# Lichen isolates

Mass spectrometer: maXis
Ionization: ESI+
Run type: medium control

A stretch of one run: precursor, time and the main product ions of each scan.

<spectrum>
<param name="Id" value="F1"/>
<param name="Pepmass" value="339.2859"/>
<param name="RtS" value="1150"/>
<mz>103.0598 115.0094 118.9768 134.9984 161.1309 166.0156 207.2456 229.0267 238.1335 243.2251 244.8263 270.9826 286.2498 299.0373 336.2638 337.0964 337.1421 337.1838 337.2438 337.3084 339.2866</mz>
<RelativeIntensity>2 2 2 3 2 2 2 2 2 2 2 2 3 2 2 2 2 2 2 2 100</RelativeIntensity>
</spectrum>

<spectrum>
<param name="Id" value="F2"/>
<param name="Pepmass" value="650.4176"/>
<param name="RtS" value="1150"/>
<mz>158.9647 174.1760 201.2130 217.1019 221.1766 226.9505 242.9334 243.9613 252.8761 263.1313 265.9573 270.9761 294.9413 309.9946 328.9823 334.9657 341.2971 346.1975 383.3137 424.9324 430.9030 432.2832 499.0963 514.8749 514.9652 515.8773 544.3973 591.3368 606.3081 647.4396 647.5298 647.9655 648.4503 648.6851 648.9081 650.4201</mz>
<RelativeIntensity>6 3 4 3 3 3 3 4 3 3 3 3 3 4 3 3 3 3 3 3 5 3 3 4 3 3 3 3 3 9 3 4 8 6 5 100</RelativeIntensity>
</spectrum>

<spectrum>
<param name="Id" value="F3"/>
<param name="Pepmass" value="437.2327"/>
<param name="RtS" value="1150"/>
<mz>127.1493 156.1351 163.0491 184.8873 197.9766 232.9014 265.9541 275.1067 276.9585 298.1328 301.2233 302.2882 302.8179 315.3156 316.3732 331.3076 339.2765 339.3072 340.2794 355.2961 357.3455 358.3677 369.1900 371.1619 371.3155 373.4432 378.2432 382.3340 388.8490 405.3271 421.3492 421.4113 435.3384 435.3841 437.2332</mz>
<RelativeIntensity>16 17 15 21 27 15 23 21 23 15 21 20 21 15 21 19 40 21 18 17 23 15 18 43 21 16 17 18 21 15 17 17 12 15 100</RelativeIntensity>
</spectrum>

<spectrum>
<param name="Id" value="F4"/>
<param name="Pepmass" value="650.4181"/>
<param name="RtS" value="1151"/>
<mz>129.9859 144.0767 158.9715 171.9790 188.0696 200.9447 211.1257 226.9493 238.9294 242.9269 265.9648 287.6891 293.1600 295.9405 305.1529 312.8250 340.3157 351.1585 374.9597 378.8817 420.8962 430.9156 438.1996 442.9369 446.8831 447.9024 483.3439 492.1746 509.4377 511.8258 646.6075 646.8657 647.4391 648.4440 648.5699 650.4200</mz>
<RelativeIntensity>3 3 4 3 3 3 3 5 3 4 3 3 3 3 3 3 3 3 3 3 3 3 3 3 3 3 3 4 3 3 3 3 5 15 4 100</RelativeIntensity>
</spectrum>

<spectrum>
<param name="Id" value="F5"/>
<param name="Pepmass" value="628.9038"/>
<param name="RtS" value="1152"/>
<mz>76.9509 144.9308 158.9628 218.1057 220.1297 226.9578 239.1571 340.3549 358.0207 362.9255 408.9377 425.1247 429.3249 444.8407 452.2763 456.2808 493.1218 494.8318 522.9579 554.9047 562.3419 562.5070 563.3759 579.9212 583.2763 606.0330 625.6396 625.8845 626.4211 626.6416 626.9135 628.9097</mz>
<RelativeIntensity>10 9 9 10 10 23 11 17 10 11 9 10 9 9 13 14 11 8 10 11 10 9 11 10 9 12 8 9 13 11 12 100</RelativeIntensity>
</spectrum>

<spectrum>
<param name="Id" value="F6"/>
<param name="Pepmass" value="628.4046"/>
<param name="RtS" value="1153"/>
<mz>122.0922 187.8785 207.1020 213.1199 217.9322 221.1288 249.2650 251.8986 265.9522 269.1603 270.9723 315.1913 359.1888 361.2324 361.2740 362.9276 387.3152 426.2619 426.3975 441.2764 442.2918 490.0924 493.1152 495.7484 500.8087 504.9416 558.8590 585.5359 592.8660 593.3556 596.8806 617.4233 624.6083 625.6198 625.9360 628.4056</mz>
<RelativeIntensity>5 6 4 7 4 5 5 7 4 5 4 5 4 4 4 4 4 4 4 4 4 4 7 4 6 4 4 4 4 4 5 5 4 8 5 100</RelativeIntensity>
</spectrum>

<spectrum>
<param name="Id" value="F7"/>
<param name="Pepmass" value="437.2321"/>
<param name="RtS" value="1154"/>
<mz>113.0793 129.9904 165.0116 187.0910 203.7787 226.9500 231.2577 233.0043 252.2210 252.8794 293.1634 299.1229 300.9673 301.0882 302.2808 315.0572 340.2862 371.1685 372.1607 382.3490 383.3031 387.0725 393.6907 399.2786 414.4126 419.3434 421.2718 421.3453 434.3748 437.2321</mz>
<RelativeIntensity>17 17 15 13 16 10 22 16 14 12 19 13 26 16 13 16 14 28 19 17 14 16 14 14 13 15 14 16 18 100</RelativeIntensity>
</spectrum>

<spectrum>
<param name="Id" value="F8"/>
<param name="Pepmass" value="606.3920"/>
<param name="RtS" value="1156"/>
<mz>158.9555 173.0780 194.9999 197.9683 200.9534 201.9591 221.1381 221.9736 226.9572 228.0249 265.9671 268.8442 293.1741 310.3101 311.2188 332.2938 333.2959 334.9622 400.7003 404.9066 469.9242 472.5279 472.8958 532.0323 540.8785 541.8649 568.9459 596.9061 603.2736 603.4095 603.5106 604.3212 604.3589 604.4157 604.4974 606.3925</mz>
<RelativeIntensity>5 19 6 6 5 5 5 5 8 5 10 5 7 5 5 6 5 7 6 6 19 7 6 6 6 7 6 6 6 23 6 7 6 6 6 100</RelativeIntensity>
</spectrum>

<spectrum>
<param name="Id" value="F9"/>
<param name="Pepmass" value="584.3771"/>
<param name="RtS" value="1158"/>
<mz>107.9703 175.0309 200.9508 294.9218 298.9482 309.2070 320.0518 340.9630 341.8750 367.1511 371.1587 411.8529 414.1949 429.2929 430.9273 437.2304 442.2931 456.8305 478.2086 524.7722 535.2973 543.3814 547.3694 549.3549 551.8347 554.3717 574.3713 582.4149 582.7634 584.3807</mz>
<RelativeIntensity>6 7 6 5 5 6 5 6 6 5 6 5 6 6 5 6 5 5 5 6 5 5 6 6 5 5 6 5 5 100</RelativeIntensity>
</spectrum>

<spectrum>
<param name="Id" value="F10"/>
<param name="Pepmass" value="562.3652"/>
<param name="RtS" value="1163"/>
<mz>90.9776 158.9652 177.1140 208.1946 226.9477 228.9599 260.7952 282.9619 292.9587 302.2044 313.0922 344.2442 345.3270 354.8264 362.9268 385.1793 430.7194 430.9112 447.3160 448.1794 476.4111 477.2977 495.2254 498.8829 543.4723 551.8881 553.3486 555.6216 556.4147 559.1505 559.3954 559.4792 559.9033 560.3858 560.4973 562.3687</mz>
<RelativeIntensity>3 4 3 4 9 3 3 3 3 3 3 3 3 3 10 3 3 9 3 3 3 3 3 2 3 7 4 3 3 4 10 3 3 4 3 100</RelativeIntensity>
</spectrum>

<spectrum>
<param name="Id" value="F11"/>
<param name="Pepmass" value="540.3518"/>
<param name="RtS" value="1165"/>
<mz>72.9263 146.1166 174.0809 182.0828 224.1099 226.9494 266.9538 270.9719 275.8986 315.1414 316.1916 334.1819 336.9391 337.1391 344.2697 362.9210 401.2289 411.8591 441.2896 447.2903 469.3471 470.9268 471.2421 495.2692 502.4037 503.8189 521.9650 537.3158 537.4751 537.5397 538.1998 538.3625 540.3531</mz>
<RelativeIntensity>5 6 6 7 5 7 6 10 6 5 8 5 6 5 6 8 5 7 9 5 5 5 5 5 6 9 8 5 5 6 6 6 100</RelativeIntensity>
</spectrum>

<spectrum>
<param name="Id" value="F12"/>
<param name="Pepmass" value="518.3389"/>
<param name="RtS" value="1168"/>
<mz>133.0810 140.9594 144.0719 226.9557 227.9493 248.3073 264.9257 268.2957 301.1227 311.9560 330.1127 330.2501 333.1754 338.1271 362.9184 366.2087 379.9139 381.2794 385.1796 394.2595 419.3173 428.3479 449.3750 451.2122 453.1715 453.3646 464.2654 478.1985 481.3766 499.2511 507.3776 514.9959 515.3578 515.4357 516.5282 518.3386</mz>
<RelativeIntensity>7 6 7 13 8 7 7 6 8 7 7 9 6 8 15 7 14 10 7 8 7 6 7 8 7 9 7 7 6 7 8 7 24 8 6 100</RelativeIntensity>
</spectrum>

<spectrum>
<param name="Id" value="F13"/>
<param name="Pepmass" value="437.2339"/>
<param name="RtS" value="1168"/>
<mz>164.9144 208.1402 226.9528 232.9861 262.7629 283.2669 287.1423 300.3461 301.2124 301.2885 301.9314 306.1618 321.3125 340.3449 371.1517 372.1508 373.2080 379.9088 385.3085 395.4618 419.3784 421.3456 422.3754 434.1757 437.2374</mz>
<RelativeIntensity>10 12 11 13 11 12 16 10 14 10 12 10 11 10 10 8 10 10 9 10 9 6 15 11 100</RelativeIntensity>
</spectrum>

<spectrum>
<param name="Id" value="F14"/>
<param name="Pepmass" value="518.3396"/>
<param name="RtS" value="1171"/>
<mz>117.0890 148.9283 158.9649 183.0810 226.9508 227.0638 265.9602 320.2326 326.8159 332.1953 334.1898 351.7742 403.2456 450.2469 463.2797 466.1071 481.6563 503.8065 507.8531 509.9768 515.3452 515.4327 515.8652 516.1620 516.3773 516.4515 516.6188 518.3406</mz>
<RelativeIntensity>2 2 2 2 2 2 2 2 2 2 2 2 1 1 2 2 2 2 2 2 3 2 2 2 3 2 2 100</RelativeIntensity>
</spectrum>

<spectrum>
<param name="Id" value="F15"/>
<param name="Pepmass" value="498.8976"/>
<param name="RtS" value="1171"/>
<mz>143.1775 158.9642 181.0882 199.0757 205.0507 225.0947 226.9514 227.0638 231.0913 271.1526 294.9337 296.9960 309.9836 334.9653 340.9181 362.9224 430.9057 441.2946 445.2311 455.1162 455.3130 455.9790 456.1533 457.1315 457.2974 472.9643 488.3582 495.6556 496.0252 496.1698 496.3271 496.4158 496.5422 496.8298 497.3332 497.3766</mz>
<RelativeIntensity>11 22 9 9 8 8 78 9 8 10 20 11 8 9 7 41 17 10 9 7 22 8 8 8 7 9 9 8 14 13 100 15 9 41 33 9</RelativeIntensity>
</spectrum>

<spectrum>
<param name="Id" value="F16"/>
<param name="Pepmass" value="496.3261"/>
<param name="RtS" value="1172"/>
<mz>64.9562 128.1499 131.8533 134.0150 158.9152 158.9643 193.1615 213.0563 221.9942 223.9378 226.9510 232.1304 241.0570 243.1474 255.2935 257.1189 295.9270 317.2977 353.2692 362.9245 414.3117 430.9139 431.2863 437.3587 441.3008 442.2841 448.9854 456.4257 457.3234 470.6561 485.8318 486.8907 487.9453 494.2214 494.8185 496.3308</mz>
<RelativeIntensity>3 3 4 3 3 6 4 3 4 3 26 3 3 3 4 3 3 3 3 24 3 8 3 3 5 3 5 3 4 3 3 3 4 4 3 100</RelativeIntensity>
</spectrum>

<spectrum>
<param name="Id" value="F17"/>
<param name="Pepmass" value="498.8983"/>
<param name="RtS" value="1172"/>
<mz>81.8667 153.0393 158.9661 163.0388 177.1302 189.1659 225.0799 226.9141 226.9504 227.9586 228.9513 294.9390 311.2186 320.8636 328.8667 335.2680 362.9210 381.2488 430.9135 456.3129 462.8047 467.1780 467.3673 481.8665 482.0237 489.9477 495.3725 495.8462 496.1525 496.3283 496.8329 497.2303 497.3288</mz>
<RelativeIntensity>4 5 15 4 5 6 5 4 45 5 5 6 4 4 5 4 11 4 10 4 5 5 5 4 4 4 4 6 4 100 44 11 23</RelativeIntensity>
</spectrum>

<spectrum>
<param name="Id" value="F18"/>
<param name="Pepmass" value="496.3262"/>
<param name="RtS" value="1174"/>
<mz>113.8511 134.0909 144.0744 158.9672 162.9371 211.0072 226.9506 227.9522 228.1606 254.1371 260.7280 265.9830 289.6945 294.9366 295.9406 352.7230 355.2807 358.2957 362.3002 362.9208 374.2163 409.3234 418.3237 421.3700 430.9184 453.2928 455.3174 467.3566 474.4025 481.4293 485.3378 485.8282 486.8157 491.7773 493.2880 496.3292</mz>
<RelativeIntensity>1 2 1 3 2 2 17 4 2 3 2 2 1 2 2 2 2 2 2 9 2 2 2 2 2 2 3 2 2 2 1 1 2 2 2 100</RelativeIntensity>
</spectrum>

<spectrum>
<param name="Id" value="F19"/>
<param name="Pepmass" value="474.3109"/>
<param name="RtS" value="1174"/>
<mz>135.0051 158.9628 172.1147 200.9532 234.9315 265.9655 302.9006 361.2705 417.2578 430.9019 437.7748 453.8990 463.3398 471.2588 471.3314 471.9391 474.3130</mz>
<RelativeIntensity>9 8 11 9 8 8 8 7 9 5 9 6 9 5 20 8 100</RelativeIntensity>
</spectrum>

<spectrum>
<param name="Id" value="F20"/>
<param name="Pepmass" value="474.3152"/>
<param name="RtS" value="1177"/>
<mz>132.9873 135.0040 164.9251 179.0642 196.9951 217.0992 233.9873 249.1870 251.7320 268.9657 280.9011 304.9103 318.0503 336.9235 337.1367 404.9190 418.3694 430.9027 431.2871 461.4218 471.1061 471.3222 471.3691 471.8796 472.3237 474.3161</mz>
<RelativeIntensity>6 6 5 5 5 6 6 5 5 5 7 5 7 4 5 7 5 8 6 9 5 5 6 5 4 100</RelativeIntensity>
</spectrum>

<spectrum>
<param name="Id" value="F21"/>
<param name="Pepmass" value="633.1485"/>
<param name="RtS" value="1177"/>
<mz>151.0101 158.9642 213.1467 219.2453 226.9174 226.9544 255.0872 265.9609 298.9413 362.9275 362.9670 365.0148 387.1519 430.9159 431.9238 473.3811 503.7766 512.6965 519.9551 523.3234 529.2682 534.1289 545.3550 566.8896 567.7935 568.3906 569.4261 580.8912 594.7982 615.5869 629.5588 630.3954 630.9552 631.0602 631.4362 633.1515</mz>
<RelativeIntensity>8 36 7 11 11 39 7 8 7 60 13 8 8 28 7 7 8 8 8 8 10 8 8 7 9 7 8 9 7 8 9 9 8 10 19 100</RelativeIntensity>
</spectrum>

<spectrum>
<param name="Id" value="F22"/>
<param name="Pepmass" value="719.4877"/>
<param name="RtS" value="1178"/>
<mz>106.9512 147.0354 158.9633 175.9671 197.9742 207.1056 217.1169 226.9543 227.9531 242.9245 243.9458 265.9643 294.9356 309.0917 310.1318 333.9471 335.0938 358.3156 362.6689 362.9278 415.3139 421.2691 430.2917 430.9137 447.8979 448.8936 489.4159 496.8410 515.8732 589.3599 605.9025 618.5289 716.5142 717.5082 717.6655 719.4927</mz>
<RelativeIntensity>8 9 6 9 7 6 7 22 8 6 6 12 8 6 7 6 6 6 6 14 7 6 9 11 11 11 7 7 7 8 7 7 8 8 9 100</RelativeIntensity>
</spectrum>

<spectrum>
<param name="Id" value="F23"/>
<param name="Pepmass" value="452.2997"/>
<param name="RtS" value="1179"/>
<mz>301.1410 314.3132 314.9897 315.1572 371.1551 382.2919 383.0044 384.9622 396.3622 397.3455 405.8529 408.3426 416.2920 435.4139 449.2986 450.3919 452.3045</mz>
<RelativeIntensity>9 10 11 8 18 10 8 8 8 9 8 10 9 8 9 10 100</RelativeIntensity>
</spectrum>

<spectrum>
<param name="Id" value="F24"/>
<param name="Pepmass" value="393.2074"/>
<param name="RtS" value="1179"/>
<mz>145.1396 161.0147 224.8979 226.9471 233.1414 247.2269 289.8777 295.1642 314.2809 337.1366 353.0038 356.3285 382.1083 390.6840 391.2247 391.3058 393.2088</mz>
<RelativeIntensity>5 7 6 6 6 5 5 5 6 5 5 7 8 6 8 8 100</RelativeIntensity>
</spectrum>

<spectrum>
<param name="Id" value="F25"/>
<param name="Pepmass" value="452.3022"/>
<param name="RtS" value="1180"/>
<mz>265.9833 317.2128 329.1556 350.4171 371.1736 381.3039 382.2951 382.8518 385.1719 385.9227 398.3671 400.8835 433.2107 448.7495 449.0830 449.1796 449.3717 449.4074 450.0237 450.3940 452.3038</mz>
<RelativeIntensity>8 7 6 6 5 11 5 5 5 5 5 5 6 5 5 9 5 7 6 6 100</RelativeIntensity>
</spectrum>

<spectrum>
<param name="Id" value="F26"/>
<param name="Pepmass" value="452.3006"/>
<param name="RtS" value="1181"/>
<mz>64.9513 156.9790 173.0716 175.0146 181.9542 188.1923 198.1275 226.9459 248.1755 257.0834 269.1080 282.8181 299.2811 316.1991 358.2992 381.3032 382.2888 383.3053 393.2089 396.3723 413.2296 417.7658 419.2723 448.6643 449.2947 449.3743 449.8159 450.2105 450.2550 450.3657 452.3030</mz>
<RelativeIntensity>5 3 4 5 4 5 4 3 3 4 4 5 3 5 4 3 5 3 3 4 3 4 4 4 4 4 4 3 4 3 100</RelativeIntensity>
</spectrum>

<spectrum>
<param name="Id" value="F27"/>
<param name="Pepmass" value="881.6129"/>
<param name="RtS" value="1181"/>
<mz>129.9857 158.9677 217.1073 226.9491 265.9525 270.9800 282.8650 294.9413 311.1093 337.1213 352.0652 362.9310 363.9269 427.2733 430.9081 441.2967 455.3106 459.2229 472.8990 481.3590 537.8912 547.2094 591.2457 591.3259 605.4006 605.8636 609.2558 609.2951 673.8689 678.8688 683.6689 719.8611 741.8723 744.7052 838.8564 881.6105</mz>
<RelativeIntensity>7 10 15 17 9 7 7 6 8 7 6 6 6 7 6 8 6 6 6 6 7 6 12 6 7 6 9 7 6 6 6 6 7 7 6 100</RelativeIntensity>
</spectrum>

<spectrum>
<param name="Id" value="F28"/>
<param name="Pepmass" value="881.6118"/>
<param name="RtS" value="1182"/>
<mz>135.0140 158.9644 161.8181 200.9703 217.0995 226.9492 230.9333 242.9233 260.7530 265.9583 270.9774 286.9798 294.9380 300.9803 392.8806 420.0379 430.8922 430.9294 447.8939 469.3427 470.4385 477.9058 479.4212 498.8833 542.8544 566.8470 601.2830 605.9006 609.2692 665.3283 676.0907 747.6395 758.8591 831.8023 840.0253 881.6178</mz>
<RelativeIntensity>6 15 8 6 10 27 8 6 6 6 10 6 6 6 6 6 6 8 7 7 7 6 6 10 7 8 7 10 6 6 6 7 6 6 7 100</RelativeIntensity>
</spectrum>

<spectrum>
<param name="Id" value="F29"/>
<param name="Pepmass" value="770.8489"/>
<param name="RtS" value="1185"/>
<mz>65.0751 110.0462 138.8222 158.9653 186.0665 226.9520 228.9546 251.2805 259.1305 265.9591 270.9868 305.1465 320.8639 358.1456 362.1986 362.9321 379.2660 397.8966 422.6709 429.2762 430.9158 431.9091 435.4923 462.7153 487.0142 498.8964 501.9018 549.3499 566.8914 567.7883 573.1553 583.9264 624.8206 634.8633 702.9010 768.7322</mz>
<RelativeIntensity>10 9 7 19 8 100 8 8 7 8 7 7 10 7 8 28 7 8 8 8 21 12 7 9 8 19 7 7 22 7 7 9 7 10 12 13</RelativeIntensity>
</spectrum>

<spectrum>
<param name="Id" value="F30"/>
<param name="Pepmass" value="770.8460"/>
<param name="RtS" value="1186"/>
<mz>158.9624 226.9493 228.2681 235.0017 243.9486 294.9323 298.9131 299.0164 337.0998 362.9242 363.3315 364.9304 366.0757 421.2231 422.0445 430.7325 430.9136 431.9188 437.1754 442.3090 443.8842 469.9201 498.8336 498.9018 499.9088 500.9140 524.8168 566.8823 591.2002 634.8811 667.9924 702.8279 702.8680 728.4957 744.8146 767.7586</mz>
<RelativeIntensity>24 100 6 6 6 9 8 7 5 24 5 7 5 5 6 5 18 5 6 5 5 6 5 23 9 5 6 10 6 9 5 11 5 5 5 6</RelativeIntensity>
</spectrum>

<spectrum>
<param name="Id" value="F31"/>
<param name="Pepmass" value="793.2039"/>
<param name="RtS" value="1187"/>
<mz>158.9606 200.9532 226.9545 265.9632 268.9549 286.1216 301.1989 302.2187 332.9759 362.9230 366.8987 374.9367 379.2769 379.3118 405.9240 437.1882 437.3253 445.1599 455.3207 470.3408 507.4004 513.5520 526.3225 555.7679 586.2701 587.5430 605.8862 610.3131 652.8681 658.8572 688.6381 698.4132 713.0695 758.0260 762.7868 793.2045</mz>
<RelativeIntensity>21 20 100 25 22 23 21 25 27 44 21 21 20 26 23 23 22 25 21 22 20 23 23 22 24 23 29 20 20 22 22 27 22 24 22 77</RelativeIntensity>
</spectrum>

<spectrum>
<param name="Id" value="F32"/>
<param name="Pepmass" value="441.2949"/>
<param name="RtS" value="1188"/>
<mz>226.9618 252.1515 262.1858 301.2091 306.8867 371.1533 371.9595 389.1507 397.3085 400.3929 408.2729 421.3658 422.3647 422.3960 436.9131 438.2365 438.4162 438.7788 439.1706 439.2407 439.2860 441.2986</mz>
<RelativeIntensity>8 12 10 11 7 13 8 9 10 8 7 19 11 8 12 13 5 9 9 11 7 100</RelativeIntensity>
</spectrum>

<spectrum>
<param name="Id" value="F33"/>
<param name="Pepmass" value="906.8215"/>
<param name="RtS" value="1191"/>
<mz>146.1196 156.0133 158.9631 174.0894 201.8347 226.2642 226.9524 227.9498 243.9459 265.9612 273.0311 286.9980 301.1510 357.8369 362.9251 369.2055 430.9130 437.1678 470.2810 474.4293 483.3492 488.8718 498.8977 559.1898 633.8778 634.8749 636.8980 651.8880 702.8660 704.8686 746.8105 770.8497 772.8749 845.1132 850.4156 860.4162</mz>
<RelativeIntensity>7 7 16 7 7 7 100 8 8 8 8 8 6 9 21 7 24 7 7 8 7 7 19 7 6 20 7 7 18 7 7 22 7 7 7 7</RelativeIntensity>
</spectrum>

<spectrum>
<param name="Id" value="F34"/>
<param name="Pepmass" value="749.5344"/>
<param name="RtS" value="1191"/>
<mz>174.9334 200.9473 226.9516 238.8960 295.1849 302.7038 315.1532 319.0127 329.1739 333.2016 345.2208 362.9260 367.2730 399.1283 401.9285 420.8888 471.3607 475.3878 477.8907 513.2056 523.2229 553.3690 583.8784 598.8481 615.8384 624.8455 666.4665 692.8552 698.5352 705.8133 714.0542 722.7335 737.1551 745.6144 746.4897 749.5397</mz>
<RelativeIntensity>5 5 13 5 7 8 6 5 6 5 5 8 6 5 5 6 5 7 5 6 6 5 5 4 6 6 6 4 4 6 7 5 5 5 5 100</RelativeIntensity>
</spectrum>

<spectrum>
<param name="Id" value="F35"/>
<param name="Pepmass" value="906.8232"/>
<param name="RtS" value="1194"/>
<mz>92.9992 110.9267 146.1169 158.9657 173.0848 174.9409 180.1440 217.1045 226.8779 226.9498 239.9240 242.9175 259.8738 270.9724 294.9386 310.9725 352.9010 362.9263 430.9070 437.1960 442.3129 454.9807 455.3204 470.9363 498.9027 554.3749 566.8898 634.8785 698.9862 702.8615 769.2644 770.8492 771.8334 772.8567 904.1046 905.1700</mz>
<RelativeIntensity>7 7 8 17 6 8 7 9 7 100 8 7 7 7 19 6 7 30 22 11 7 7 7 7 9 7 14 17 7 17 6 21 8 6 7 6</RelativeIntensity>
</spectrum>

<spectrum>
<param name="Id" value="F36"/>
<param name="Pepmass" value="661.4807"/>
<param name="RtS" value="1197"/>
<mz>158.9630 162.9420 189.0479 217.1043 218.1172 226.9582 226.9886 243.9358 265.9665 268.2695 281.1403 298.9211 353.9236 357.2563 364.9261 371.1574 378.8929 385.1718 386.1839 459.9439 506.3871 507.1846 524.7249 524.8304 525.3132 526.1301 556.1989 582.8624 591.4661 596.2970 596.4233 621.4305 657.4012 658.0800 658.9841 661.4806</mz>
<RelativeIntensity>12 5 6 6 8 7 5 4 6 6 5 5 6 6 5 7 6 5 5 5 6 5 6 4 6 6 6 5 5 5 6 5 7 6 6 100</RelativeIntensity>
</spectrum>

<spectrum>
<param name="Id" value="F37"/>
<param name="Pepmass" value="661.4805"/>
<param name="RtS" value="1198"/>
<mz>134.0543 153.1306 158.9631 198.9610 216.9153 217.0962 224.9250 226.9483 228.9549 230.9302 242.9339 265.9628 281.9393 283.2576 299.0066 357.1445 362.9295 366.8994 374.4057 386.9073 397.1031 430.8902 437.2636 445.8538 456.4263 524.1385 528.9109 589.7509 596.2745 596.3134 601.2274 627.8990 632.9813 634.8806 658.5621 661.4889</mz>
<RelativeIntensity>8 7 6 7 8 7 6 13 9 9 7 9 6 7 8 6 17 7 8 9 7 7 6 7 8 6 8 8 10 11 10 8 6 6 6 100</RelativeIntensity>
</spectrum>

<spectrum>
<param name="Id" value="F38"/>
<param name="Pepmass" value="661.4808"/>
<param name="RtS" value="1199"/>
<mz>87.8725 99.0604 158.9655 207.1769 227.9498 230.9258 237.0966 246.9329 249.9634 283.2742 288.0779 289.8405 362.9375 367.9101 371.1658 386.8501 388.8530 391.0382 434.9067 456.3325 457.1237 477.3207 502.1157 502.9054 507.4593 519.0518 560.3198 582.9936 585.4374 595.8320 605.1669 618.9953 627.4050 657.6835 659.4974 661.4822</mz>
<RelativeIntensity>6 6 12 6 5 7 6 6 6 7 7 7 6 6 6 6 6 6 9 7 5 7 6 6 5 5 6 7 6 6 6 7 8 7 7 100</RelativeIntensity>
</spectrum>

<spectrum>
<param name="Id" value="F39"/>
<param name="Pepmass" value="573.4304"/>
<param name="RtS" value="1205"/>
<mz>150.9779 152.1123 174.9304 207.9106 232.8889 239.9672 242.9175 259.9187 261.1330 300.9673 302.9871 327.7556 351.3972 357.1451 362.9163 371.1619 430.9095 437.1918 439.1666 440.1515 441.2754 442.8739 446.8535 446.8956 516.8902 537.8038 552.4318 552.9278 570.3652 570.6505 570.8644 571.3353 571.3972 571.8452 571.8873 573.4335</mz>
<RelativeIntensity>13 11 14 10 9 10 9 9 9 10 8 9 8 8 14 7 7 8 11 10 9 15 10 13 13 10 9 9 10 9 12 12 9 8 12 100</RelativeIntensity>
</spectrum>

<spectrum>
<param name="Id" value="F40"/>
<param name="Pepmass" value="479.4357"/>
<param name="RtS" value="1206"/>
<mz>103.0516 115.8904 116.9900 154.0553 167.0607 225.1373 226.1441 226.9573 239.1540 240.8993 265.9538 284.1655 286.0744 311.1727 321.3265 323.3423 348.0438 352.2447 395.2879 417.2415 421.3585 422.3722 440.3103 442.2210 442.3089 445.2816 445.8067 451.4387 460.3500 461.4234 462.4279 463.4276 463.8154 470.1896 477.2773 479.4371</mz>
<RelativeIntensity>8 12 7 10 9 11 11 7 9 8 8 7 8 11 21 7 7 9 7 9 18 8 8 8 8 7 7 8 8 49 26 13 7 7 7 100</RelativeIntensity>
</spectrum>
